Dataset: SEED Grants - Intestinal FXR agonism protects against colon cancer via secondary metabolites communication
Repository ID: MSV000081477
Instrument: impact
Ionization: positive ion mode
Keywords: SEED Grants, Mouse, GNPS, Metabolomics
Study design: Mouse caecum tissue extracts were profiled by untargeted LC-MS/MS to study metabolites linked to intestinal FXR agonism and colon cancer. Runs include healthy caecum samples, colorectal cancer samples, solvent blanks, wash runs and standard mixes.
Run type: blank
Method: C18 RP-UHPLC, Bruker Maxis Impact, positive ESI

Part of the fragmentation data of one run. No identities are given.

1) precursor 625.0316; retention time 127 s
331.953 (3),
351.960 (2),
393.972 (4),
413.976 (2),
415.971 (2),
455.989 (3),
475.993 (4),
477.989 (5),
478.993 (2),
540.006 (14),
541.011 (3),
558.014 (4),
622.029 (100),
623.032 (34)

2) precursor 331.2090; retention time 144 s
105.033 (21),
106.033 (5),
119.088 (5),
133.040 (4),
149.059 (100),
149.086 (6),
265.055 (6),
295.204 (9),
313.203 (22),
329.200 (8),
331.210 (37)

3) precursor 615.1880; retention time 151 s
156.007 (4),
226.025 (7),
301.073 (20),
302.075 (6),
323.059 (6),
337.103 (100),
338.106 (19),
339.865 (4),
351.043 (3),
374.828 (3),
386.948 (4),
391.093 (3),
444.017 (4),
497.944 (4)

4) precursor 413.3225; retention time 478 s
79.055 (6),
109.090 (7),
151.936 (6),
184.881 (6),
251.800 (7),
256.895 (6),
283.262 (6),
284.999 (6),
297.217 (6),
297.795 (8),
345.222 (10),
411.212 (6),
413.321 (100)

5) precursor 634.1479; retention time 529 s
193.974 (8),
223.056 (19),
225.059 (9),
230.010 (8),
297.071 (7),
301.056 (18),
303.017 (7),
305.026 (11),
356.065 (9),
357.071 (26),
358.068 (13),
467.744 (7),
571.723 (8),
634.149 (100)

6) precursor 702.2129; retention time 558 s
167.055 (13),
223.062 (37),
225.044 (20),
281.050 (16),
285.009 (28),
299.063 (53),
300.062 (16),
341.019 (18),
355.070 (100),
356.070 (24),
359.027 (56),
371.098 (22),
373.081 (13),
429.091 (19)

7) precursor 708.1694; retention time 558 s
223.059 (12),
224.064 (22),
284.812 (14),
285.006 (8),
299.067 (10),
301.061 (15),
302.061 (10),
305.017 (9),
355.073 (8),
360.035 (14),
361.026 (10),
363.020 (10),
429.094 (10),
708.173 (100)

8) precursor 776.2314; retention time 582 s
167.053 (23),
223.063 (39),
225.042 (32),
281.048 (17),
285.009 (42),
299.061 (81),
300.064 (21),
355.068 (100),
356.072 (45),
357.067 (22),
359.028 (58),
360.029 (17),
371.100 (32),
429.089 (24)

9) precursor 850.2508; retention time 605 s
223.062 (37),
281.051 (17),
285.007 (30),
299.060 (63),
300.056 (18),
355.069 (100),
356.066 (27),
357.066 (24),
359.026 (29),
360.029 (19),
371.096 (23),
372.103 (20),
373.074 (20),
430.088 (14)

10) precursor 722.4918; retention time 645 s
383.147 (5),
439.204 (26),
440.212 (5),
495.266 (100),
496.268 (31),
551.331 (100),
552.332 (32),
553.328 (5),
607.392 (86),
608.392 (43),
609.400 (4),
663.452 (39),
664.457 (15),
685.437 (10)

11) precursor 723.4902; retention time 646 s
163.071 (5),
297.273 (4),
439.205 (7),
495.265 (62),
496.264 (11),
551.330 (100),
552.337 (23),
607.392 (51),
608.386 (24),
609.396 (5),
663.455 (20),
664.454 (11),
685.431 (8),
721.466 (4)

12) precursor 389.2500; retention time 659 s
149.019 (5),
149.037 (5),
217.075 (7),
254.065 (6),
272.112 (5),
274.150 (7),
299.057 (5),
321.154 (5),
387.228 (23),
387.278 (16),
389.251 (100)

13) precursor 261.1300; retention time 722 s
148.114 (7),
151.063 (7),
157.105 (6),
161.105 (11),
174.069 (7),
174.097 (8),
183.078 (7),
189.076 (8),
189.096 (6),
193.110 (7),
204.115 (8),
218.093 (7),
218.164 (6),
261.130 (100)

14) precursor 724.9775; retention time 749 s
582.012 (6),
602.030 (10),
622.028 (8),
677.965 (7),
681.964 (14),
683.950 (22),
684.950 (8),
685.953 (9),
701.961 (100),
702.960 (20),
703.960 (36),
711.957 (16),
712.949 (6),
713.953 (12)
